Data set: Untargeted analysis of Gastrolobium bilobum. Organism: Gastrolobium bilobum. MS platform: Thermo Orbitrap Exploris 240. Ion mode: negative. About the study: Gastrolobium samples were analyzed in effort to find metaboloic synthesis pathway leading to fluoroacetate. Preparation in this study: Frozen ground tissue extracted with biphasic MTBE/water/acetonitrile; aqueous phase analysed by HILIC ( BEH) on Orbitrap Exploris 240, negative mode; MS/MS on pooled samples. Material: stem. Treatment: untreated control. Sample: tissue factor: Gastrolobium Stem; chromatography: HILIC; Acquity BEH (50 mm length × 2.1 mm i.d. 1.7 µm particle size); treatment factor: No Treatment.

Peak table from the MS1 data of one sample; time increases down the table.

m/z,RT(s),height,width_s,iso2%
325.114,71,1.2e5,3,-
173.004,71,4.7e4,3,-
347.098,72,2.6e5,2,-
149.046,72,1.6e5,6,-
326.903,72,4.8e4,2,-
68.996,72,9.5e4,1,-
162.940,72,7.0e4,7,-
378.068,72,5.8e4,1,-
187.855,72,5.0e4,2,-
364.089,72,1.3e5,2,-
191.932,72,6.0e4,6,-
342.104,72,2.9e5,3,-
248.922,72,9.5e4,7,-
328.079,72,7.9e4,2,-
168.887,72,1.3e5,6,-
185.022,72,6.8e4,4,-
240.036,73,9.9e4,5,-
203.074,73,4.9e4,4,-
80.002,73,4.6e4,4,-
207.919,73,3.1e5,8,-
239.903,73,1.3e5,5,-
102.949,73,1.3e5,18,-
195.906,73,8.3e4,4,-
144.943,73,6.3e4,14,-
245.984,73,2.0e5,14,-
124.984,73,1.3e5,5,-
420.115,73,8.5e4,2,-
163.929,73,6.0e4,9,-
243.899,73,6.0e5,4,-
212.885,73,2.9e5,5,-
213.883,73,1.3e5,5,-
452.214,73,7.9e4,2,-
161.876,73,4.8e4,1,-
245.895,73,2.2e5,4,-
120.032,73,2.0e5,2,-
258.025,73,1.4e5,3,-
146.035,73,6.5e4,8,-
403.125,73,4.8e4,3,-
276.036,73,4.1e5,2,-
240.902,73,1.9e5,3,-
84.009,73,1.1e5,2,-
445.176,73,1.0e5,2,-
435.223,73,7.1e4,5,-
292.896,73,6.5e4,4,-
502.120,73,5.6e4,1,-
186.898,74,2.0e5,5,-
195.855,74,8.3e4,11,-
390.104,74,4.7e4,2,-
387.842,74,4.6e4,5,-
495.170,74,4.6e4,3,-
186.864,74,4.9e4,1,-
224.909,74,2.9e5,6,-
427.182,74,2.5e5,3,-
188.895,74,6.6e4,6,-
146.923,74,1.1e5,4,-
210.867,74,7.5e4,4,-
485.130,74,6.2e4,1,-
325.151,74,5.1e4,3,-
162.893,74,5.1e4,12,-
218.876,74,4.5e4,3,-
378.104,74,5.5e5,3,-
461.167,74,3.5e5,2,-
265.877,74,8.5e4,3,-
361.114,74,6.1e5,3,-
394.099,74,2.9e5,2,-
451.138,74,1.2e5,2,-
194.924,74,8.2e4,5,-
170.884,74,5.6e4,6,-
478.157,74,5.8e5,2,-
93.008,74,4.0e5,1,-
197.963,74,6.9e4,6,-
429.102,74,6.9e4,3,-
529.154,74,5.6e4,2,-
462.170,75,8.1e4,2,-
377.109,75,2.4e5,2,-
331.103,75,1.6e5,2,-
351.085,75,1.5e5,2,-
145.942,75,7.1e4,7,-
395.102,75,5.7e4,2,-
408.823,75,4.5e4,5,-
226.909,75,1.1e5,3,-
441.161,75,7.4e4,1,-
367.080,75,6.7e4,2,-
353.082,75,4.6e4,3,-
316.739,75,1.1e5,1,-
506.188,75,2.7e5,2,-
489.198,75,1.0e5,2,-
171.947,75,5.2e4,4,-
178.977,75,4.9e4,1,-
63.993,75,4.6e4,2,-
458.152,75,1.4e5,1,-
159.869,75,5.1e4,2,-
366.857,76,1.2e5,6,-
321.904,76,4.6e4,3,-
175.981,76,8.3e4,6,-
347.073,76,5.6e4,4,-
451.201,76,5.1e4,2,-
189.077,76,2.6e5,2,-
345.025,76,1.4e5,4,-
281.051,76,1.4e5,3,-
